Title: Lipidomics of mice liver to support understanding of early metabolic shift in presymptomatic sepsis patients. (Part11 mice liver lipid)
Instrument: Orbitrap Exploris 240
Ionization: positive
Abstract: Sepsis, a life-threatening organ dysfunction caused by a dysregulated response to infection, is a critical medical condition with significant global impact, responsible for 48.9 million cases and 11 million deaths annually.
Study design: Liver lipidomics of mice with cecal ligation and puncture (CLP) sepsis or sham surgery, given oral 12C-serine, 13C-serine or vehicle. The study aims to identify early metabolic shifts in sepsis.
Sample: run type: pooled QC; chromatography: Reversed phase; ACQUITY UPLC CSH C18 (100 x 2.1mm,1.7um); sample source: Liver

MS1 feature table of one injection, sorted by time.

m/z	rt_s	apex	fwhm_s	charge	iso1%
1218.256	830	2.8e6	5	1	116
1257.106	830	2.7e6	4	1	106
815.700	830	2.4e6	5	1	60
810.682	830	2.1e6	4	1	55
832.663	830	2.0e6	4	1	65
1116.341	830	1.8e6	3	-	-
1041.248	830	1.6e6	3	1	46
1245.124	830	1.0e6	3	1	60
842.663	830	8.5e5	6	1	57
950.201	830	8.4e5	3	1	93
548.504	830	7.9e5	15	-	-
1202.226	830	7.5e5	5	-	-
1083.184	830	5.7e5	3	1	65
1101.304	830	5.5e5	8	-	-
1463.213	830	4.8e5	7	-	-
1120.331	830	4.6e5	4	-	-
1081.238	830	4.5e5	5	-	-
1174.288	830	4.0e5	5	-	-
1246.281	830	3.5e5	3	-	-
1158.363	831	1.9e6	6	1	112
1271.261	831	1.5e6	5	1	56
1039.249	831	1.4e6	3	1	92
1248.288	831	4.4e5	5	1	66
1252.198	831	3.3e5	8	-	-
1268.269	832	4.8e6	5	1	75
669.543	832	3.3e6	4	1	44
784.666	832	2.0e6	4	1	66
806.648	832	1.6e6	4	1	65
685.517	832	1.3e6	3	1	47
789.684	832	1.1e6	4	1	61
1323.326	832	1.0e6	5	1	115
1322.330	832	7.3e5	5	-	-
1314.300	832	3.8e5	3	-	-
950.802	832	3.3e5	3	-	-
1445.382	832	5.3e6	4	1	109
1444.381	832	3.6e6	4	-	-
1054.221	832	2.8e6	3	1	86
1068.240	832	1.8e6	3	1	72
1266.268	832	1.8e6	4	-	-
1052.208	832	1.1e6	3	1	85
1140.206	832	8.2e5	5	-	-
698.255	833	3.8e6	3	1	62
684.570	833	1.1e6	3	-	-
1334.218	833	3.6e5	3	-	-
719.702	834	2.6e6	3	-	-
628.602	834	2.4e6	3	1	54
1115.361	834	1.4e6	14	-	-
620.597	834	3.2e6	4	1	58
642.580	834	2.5e6	3	-	-
1148.125	834	1.2e6	3	-	-
1088.322	835	3.8e6	3	-	-
1310.196	835	3.0e6	5	1	122
1103.317	835	2.2e6	5	-	-
681.484	835	1.3e6	33	-	-
1341.336	835	1.2e6	12	-	-
1172.305	836	4.7e6	3	1	106
1221.583	836	4.1e6	3	-	-
1221.108	836	3.9e6	3	1	92
1247.359	836	3.8e6	5	-	-
268.978	836	3.3e6	5	-	-
1261.372	836	3.1e6	5	-	-
1205.325	836	3.1e6	3	1	101
1086.322	836	2.5e6	3	-	-
308.026	836	2.0e6	5	-	-
305.092	836	1.7e6	4	-	-
429.089	836	1.6e6	5	-	-
225.043	836	1.5e6	6	-	-
371.101	836	1.3e6	6	-	-
415.037	836	9.2e5	6	-	-
355.070	836	4.6e6	5	1	39
1369.259	836	3.9e6	3	1	58
285.010	836	3.7e6	5	-	-
1087.325	836	2.8e6	3	-	-
1366.260	836	2.3e6	4	1	107
305.592	836	2.1e6	5	-	-
305.342	836	2.0e6	3	-	-
227.449	836	1.7e6	5	-	-
1234.353	836	1.6e6	4	-	-
305.841	836	1.6e6	3	-	-
445.120	836	1.6e6	5	-	-
1138.252	837	5.1e6	5	-	-
1177.295	837	3.7e6	5	1	54
1140.211	837	2.4e6	4	1	67
1314.194	837	2.2e6	5	1	54
1163.285	837	2.0e6	5	-	-
1371.363	837	1.7e6	10	1	110
1282.309	838	1.7e6	7	-	-
1165.283	838	1.3e6	8	-	-
1082.379	838	4.2e6	3	1	98
1041.191	838	3.7e6	3	1	89
982.295	838	3.3e6	3	1	73
964.252	838	3.1e6	3	1	82
1041.482	838	2.7e6	3	-	-
963.253	838	2.7e6	3	-	-
1242.172	838	2.0e6	3	-	-
1279.226	838	2.0e6	3	1	93
564.644	838	1.4e6	3	-	-
1067.349	838	1.4e6	3	-	-
1371.265	838	1.3e6	5	-	-
1112.339	839	5.2e6	3	1	102
1445.256	839	4.2e6	10	1	81
1386.290	839	4.0e6	8	1	69
1442.256	839	3.8e6	9	1	123
998.289	839	2.7e6	3	1	76
937.307	839	2.3e6	3	1	94
936.305	839	2.3e6	3	-	-
1085.382	839	2.2e6	3	-	-
1284.275	839	2.1e6	27	1	114
1081.363	839	1.6e6	3	-	-
1264.203	839	1.4e6	3	-	-
1253.225	839	1.1e6	5	-	-
1250.227	839	9.6e5	4	-	-
874.287	839	7.1e5	3	-	-
300.145	839	6.8e5	12	-	-
1324.323	839	4.1e6	5	1	84
1116.343	839	3.2e6	8	-	-
1322.324	839	2.8e6	5	1	106
1342.336	839	1.4e6	5	-	-
1308.293	839	9.6e5	4	1	113
1283.307	839	8.0e5	5	-	-
1429.239	839	6.8e5	4	1	142
738.549	840	2.3e6	66	-	-
1073.306	840	2.2e6	5	-	-
1160.363	840	8.8e5	3	1	71
1158.364	840	7.8e5	3	-	-
750.557	840	6.3e5	12	-	-
802.284	840	5.1e5	4	-	-
371.241	840	4.1e5	10	-	-
665.460	840	4.0e5	10	-	-
1072.306	841	1.5e6	9	-	-
966.317	841	1.3e6	4	1	89
723.532	841	7.0e5	20	-	-
1280.311	841	5.9e5	5	-	-
759.228	841	5.1e5	5	-	-
1449.159	841	5.0e5	8	-	-
1313.297	841	4.3e5	10	-	-
1218.256	841	5.2e6	5	1	118
1080.236	841	3.3e6	5	1	99
1198.140	841	2.1e6	5	1	86
1373.361	841	9.9e5	6	-	-
1177.384	841	8.7e5	3	-	-
1177.035	841	8.2e5	3	-	-
951.198	841	7.6e5	3	-	-
622.613	841	7.1e5	3	-	-
949.199	841	6.9e5	3	-	-
1177.350	841	6.1e5	3	-	-
777.236	841	4.3e5	5	-	-
610.184	841	4.2e5	10	-	-
1248.291	841	4.2e5	3	1	92
1213.278	841	3.8e5	4	-	-
644.595	841	3.3e5	3	-	-
1103.319	842	3.7e6	5	1	87
1102.318	842	3.3e6	5	-	-
1079.238	842	2.6e6	4	-	-
1202.225	842	2.5e6	3	1	110
1095.217	842	2.2e6	4	1	95
1118.335	842	1.8e6	12	1	67
1197.139	842	1.6e6	5	-	-
1159.184	842	1.5e6	5	1	77
1135.346	842	1.5e6	5	1	53
1370.363	842	1.0e6	6	-	-
1185.158	842	8.6e5	4	-	-
950.200	842	7.8e5	3	-	-
802.675	842	6.3e5	3	-	-
594.601	842	5.1e5	3	-	-
1101.304	842	4.6e5	5	-	-
758.223	842	4.2e5	5	-	-
1344.247	842	4.2e5	10	-	-
1070.134	842	3.5e5	9	-	-
1040.255	843	9.9e5	3	-	-
1039.251	843	8.9e5	5	-	-
593.598	843	8.1e5	5	-	-
666.687	843	6.7e5	5	-	-
1042.253	843	5.7e5	3	-	-
985.238	843	4.4e5	3	-	-
966.226	843	2.7e6	3	1	93
1480.242	843	1.0e6	9	1	64
1124.194	843	4.9e5	8	-	-
1132.273	843	4.4e5	7	-	-
1228.299	844	1.2e6	3	-	-
1022.290	844	5.0e5	3	-	-
1230.301	844	4.1e5	3	-	-
1001.288	845	1.2e6	3	1	52
964.251	845	4.2e5	3	1	84
722.528	845	1.3e6	13	-	-
269.226	845	9.8e5	5	-	-
666.640	845	3.3e5	3	-	-
1158.289	846	3.8e6	4	1	104
1137.172	846	1.4e6	6	1	110
1141.212	846	1.4e6	5	-	-
616.603	846	1.0e6	4	1	32
1297.354	846	9.1e5	5	1	96
1157.267	846	3.5e5	3	-	-
634.613	847	3.1e6	5	1	39
1190.309	847	2.5e6	5	1	112
656.595	847	2.2e6	5	1	48
1250.227	847	1.6e6	6	1	117
1100.217	847	1.0e6	3	1	54
1157.183	847	9.8e5	5	1	67
707.702	847	7.6e5	4	-	-
